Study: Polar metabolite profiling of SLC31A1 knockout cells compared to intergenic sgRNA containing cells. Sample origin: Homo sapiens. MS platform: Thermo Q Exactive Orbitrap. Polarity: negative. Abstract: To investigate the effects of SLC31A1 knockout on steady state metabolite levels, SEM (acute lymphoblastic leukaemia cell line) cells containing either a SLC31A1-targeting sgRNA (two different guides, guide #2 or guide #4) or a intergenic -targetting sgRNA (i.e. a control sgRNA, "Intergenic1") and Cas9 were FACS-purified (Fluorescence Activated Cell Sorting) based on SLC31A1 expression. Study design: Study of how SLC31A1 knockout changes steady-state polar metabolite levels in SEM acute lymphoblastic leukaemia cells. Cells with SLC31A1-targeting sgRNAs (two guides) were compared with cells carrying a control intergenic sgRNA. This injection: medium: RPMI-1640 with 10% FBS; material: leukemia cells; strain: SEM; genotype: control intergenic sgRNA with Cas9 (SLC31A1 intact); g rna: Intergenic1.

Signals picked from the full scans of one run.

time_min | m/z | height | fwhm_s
2.76 | 209.002 | 1.3e5 | 10
2.76 | 192.936 | 1.2e5 | 15
2.78 | 223.980 | 5.5e5 | 72
2.78 | 101.061 | 4.0e5 | 19
2.78 | 151.001 | 3.8e5 | 16
2.78 | 194.046 | 3.0e5 | 6
2.78 | 105.022 | 2.7e5 | 26
2.78 | 115.040 | 2.6e5 | 27
2.78 | 178.976 | 2.1e5 | 10
2.78 | 323.909 | 1.8e5 | 42
2.78 | 424.963 | 1.3e5 | 7
2.78 | 87.009 | 9.5e4 | 6
2.80 | 133.994 | 6.7e5 | 101
2.80 | 305.030 | 5.2e5 | 12
2.80 | 128.009 | 5.2e5 | 12
2.80 | 118.030 | 4.6e5 | 31
2.80 | 484.927 | 3.2e5 | 42
2.80 | 153.993 | 1.4e5 | 20
2.80 | 109.987 | 9.9e4 | 17
2.82 | 179.992 | 1.3e6 | 99
2.82 | 179.054 | 5.6e5 | 14
2.82 | 133.017 | 4.7e5 | 34
2.82 | 138.986 | 4.7e5 | 38
2.82 | 549.950 | 4.5e5 | 19
2.82 | 137.036 | 3.6e5 | 33
2.82 | 730.901 | 1.9e5 | 10
2.82 | 185.112 | 1.6e5 | 60
2.82 | 117.019 | 1.6e5 | 21
2.82 | 447.218 | 1.4e5 | 16
2.82 | 217.035 | 1.3e5 | 9
2.84 | 322.907 | 1.1e6 | 74
2.84 | 121.983 | 8.2e5 | 87
2.84 | 96.999 | 7.1e5 | 38
2.84 | 434.070 | 4.1e5 | 50
2.84 | 435.014 | 4.1e5 | 10
2.84 | 163.985 | 3.7e5 | 81
2.84 | 94.006 | 2.4e5 | 35
2.84 | 325.057 | 1.8e5 | 7
2.84 | 172.991 | 1.6e5 | 8
2.86 | 259.046 | 1.9e5 | 15
2.86 | 154.000 | 1.6e5 | 20
2.86 | 136.998 | 1.3e5 | 10
2.88 | 211.025 | 9.0e5 | 12
2.88 | 149.024 | 6.9e5 | 13
2.88 | 426.937 | 6.4e5 | 16
2.88 | 209.009 | 2.3e5 | 10
2.88 | 111.745 | 1.6e5 | 73
2.88 | 192.030 | 1.5e5 | 10
2.88 | 102.002 | 1.2e5 | 7
2.90 | 714.928 | 5.2e5 | 43
2.90 | 179.976 | 4.1e5 | 92
2.90 | 138.990 | 3.3e5 | 67
2.90 | 78.011 | 3.0e5 | 34
2.90 | 148.040 | 2.4e5 | 10
2.90 | 220.147 | 1.6e5 | 14
2.90 | 185.987 | 1.5e5 | 37
2.90 | 126.990 | 1.2e5 | 10
2.92 | 179.003 | 6.6e5 | 72
2.92 | 178.978 | 2.9e5 | 9
2.92 | 524.948 | 2.6e5 | 34
2.92 | 223.070 | 2.3e5 | 72
2.92 | 763.566 | 1.9e5 | 13
2.92 | 80.980 | 1.1e5 | 10
2.94 | 148.023 | 9.0e5 | 105
2.94 | 469.956 | 5.2e5 | 52
2.94 | 139.994 | 3.1e5 | 40
2.94 | 192.998 | 3.1e5 | 14
2.94 | 396.948 | 2.0e5 | 53
2.94 | 362.993 | 1.2e5 | 12
2.95 | 148.988 | 7.9e5 | 21
2.95 | 179.059 | 2.8e5 | 6
2.95 | 500.920 | 2.8e5 | 63
2.95 | 197.009 | 2.6e5 | 13
2.95 | 348.978 | 2.0e5 | 17
2.95 | 446.722 | 1.8e5 | 51
2.95 | 408.004 | 1.7e5 | 16
2.95 | 119.025 | 1.5e5 | 34
2.95 | 429.022 | 1.5e5 | 15
2.95 | 743.959 | 1.5e5 | 13
2.95 | 166.014 | 1.5e5 | 28
2.95 | 308.981 | 1.4e5 | 12
2.95 | 74.003 | 1.2e5 | 24
2.95 | 99.009 | 1.1e5 | 6
2.97 | 195.030 | 4.3e5 | 12
2.97 | 123.009 | 3.2e5 | 8
2.97 | 178.967 | 2.0e5 | 40
2.97 | 121.041 | 1.9e5 | 16
2.97 | 75.009 | 1.5e5 | 21
2.97 | 148.974 | 1.1e5 | 13
2.99 | 225.040 | 1.3e5 | 7
2.99 | 90.022 | 1.2e5 | 19
3.01 | 165.019 | 5.1e5 | 31
3.01 | 190.054 | 4.4e5 | 15
3.01 | 742.955 | 4.3e5 | 19
3.01 | 178.051 | 3.0e5 | 12
3.01 | 397.947 | 2.8e5 | 15
3.01 | 517.979 | 1.2e5 | 9
3.03 | 407.002 | 8.7e5 | 19
3.03 | 122.995 | 8.2e5 | 110
3.03 | 221.022 | 3.9e5 | 72
3.03 | 272.883 | 1.5e5 | 9
3.03 | 715.930 | 1.4e5 | 22
3.03 | 446.714 | 1.3e5 | 23
3.03 | 85.029 | 1.3e5 | 24
3.03 | 165.046 | 1.3e5 | 29
3.03 | 117.022 | 1.0e5 | 12
3.05 | 178.985 | 1.3e6 | 10
3.05 | 122.002 | 1.2e6 | 50
3.05 | 222.973 | 5.3e5 | 51
3.05 | 178.930 | 4.3e5 | 26
3.05 | 132.986 | 3.1e5 | 24
3.05 | 165.988 | 2.1e5 | 14
3.05 | 96.977 | 2.0e5 | 21
3.05 | 430.924 | 1.3e5 | 7
3.05 | 150.993 | 1.1e5 | 10
3.05 | 136.040 | 1.1e5 | 9
3.07 | 121.029 | 1.1e6 | 14
3.07 | 138.002 | 2.8e5 | 7
3.07 | 311.915 | 2.0e5 | 14
3.07 | 129.019 | 1.5e5 | 17
3.07 | 148.982 | 1.5e5 | 22
3.07 | 182.046 | 1.3e5 | 14
3.07 | 313.056 | 1.1e5 | 13
3.09 | 123.902 | 2.0e5 | 24
3.11 | 179.005 | 2.8e5 | 28
3.11 | 178.976 | 2.2e5 | 19
3.11 | 281.248 | 1.4e5 | 15
3.11 | 148.017 | 1.0e5 | 9
3.13 | 254.067 | 6.8e5 | 12
3.13 | 447.003 | 5.7e5 | 79
3.13 | 133.017 | 4.9e5 | 33
3.13 | 415.007 | 2.6e5 | 13
3.13 | 136.990 | 2.5e5 | 22
3.13 | 192.067 | 2.1e5 | 10
3.13 | 450.973 | 2.0e5 | 49
3.13 | 313.913 | 1.1e5 | 10
3.15 | 353.049 | 7.1e5 | 16
3.15 | 224.986 | 6.2e5 | 71
3.15 | 492.877 | 3.8e5 | 51
3.15 | 163.982 | 1.9e5 | 69
3.15 | 447.224 | 1.9e5 | 61
3.15 | 109.041 | 1.4e5 | 19
3.17 | 146.007 | 1.6e5 | 21
3.17 | 166.993 | 1.3e5 | 10
3.17 | 367.973 | 1.1e5 | 6
3.19 | 148.989 | 7.4e5 | 51
3.19 | 165.988 | 2.2e5 | 5
3.19 | 227.201 | 1.2e5 | 13
3.19 | 88.988 | 1.2e5 | 17
3.21 | 83.014 | 9.3e5 | 9
3.21 | 179.008 | 2.2e5 | 20
3.21 | 154.000 | 1.6e5 | 8
3.21 | 185.112 | 1.5e5 | 21
3.21 | 371.017 | 1.5e5 | 14
3.21 | 109.987 | 1.4e5 | 15
3.21 | 294.179 | 1.3e5 | 20
3.23 | 194.004 | 3.3e5 | 42
3.23 | 179.060 | 2.2e5 | 6
3.23 | 141.019 | 1.7e5 | 26
3.23 | 149.005 | 1.7e5 | 29
3.23 | 192.936 | 1.6e5 | 45
3.23 | 154.015 | 1.5e5 | 27
3.25 | 108.975 | 1.8e5 | 15
3.25 | 199.025 | 1.7e5 | 8
3.27 | 137.997 | 5.2e5 | 77
3.27 | 259.046 | 2.9e5 | 13
3.27 | 96.977 | 2.2e5 | 16
3.27 | 165.988 | 2.0e5 | 6
3.27 | 186.031 | 1.8e5 | 30
3.29 | 165.997 | 8.4e5 | 96
3.29 | 491.883 | 4.1e5 | 35
3.29 | 192.999 | 3.1e5 | 13
3.29 | 122.025 | 3.1e5 | 26
3.29 | 151.001 | 2.8e5 | 20
3.29 | 287.041 | 2.2e5 | 15
3.29 | 223.073 | 1.9e5 | 12
3.29 | 362.993 | 1.3e5 | 7
3.30 | 122.002 | 1.1e6 | 22
3.30 | 148.988 | 1.0e6 | 70
3.30 | 450.962 | 2.2e5 | 7
3.30 | 171.030 | 2.0e5 | 17
3.30 | 446.718 | 1.5e5 | 19
3.30 | 101.024 | 1.5e5 | 12
3.30 | 108.995 | 1.2e5 | 7
3.30 | 205.160 | 1.1e5 | 12
3.32 | 151.040 | 2.2e5 | 20
3.34 | 257.030 | 3.5e5 | 12
3.34 | 920.828 | 2.6e5 | 15
3.34 | 704.884 | 2.4e5 | 19
3.34 | 185.987 | 1.5e5 | 6
3.34 | 413.029 | 1.5e5 | 6
3.36 | 178.928 | 6.7e5 | 97
3.36 | 148.946 | 4.1e5 | 58
3.36 | 199.170 | 3.1e5 | 17
3.36 | 121.998 | 1.7e5 | 22
3.38 | 379.007 | 8.2e5 | 24
3.38 | 392.986 | 7.6e5 | 24
3.38 | 480.891 | 4.4e5 | 8
3.38 | 458.936 | 3.3e5 | 16
3.38 | 151.001 | 2.8e5 | 7
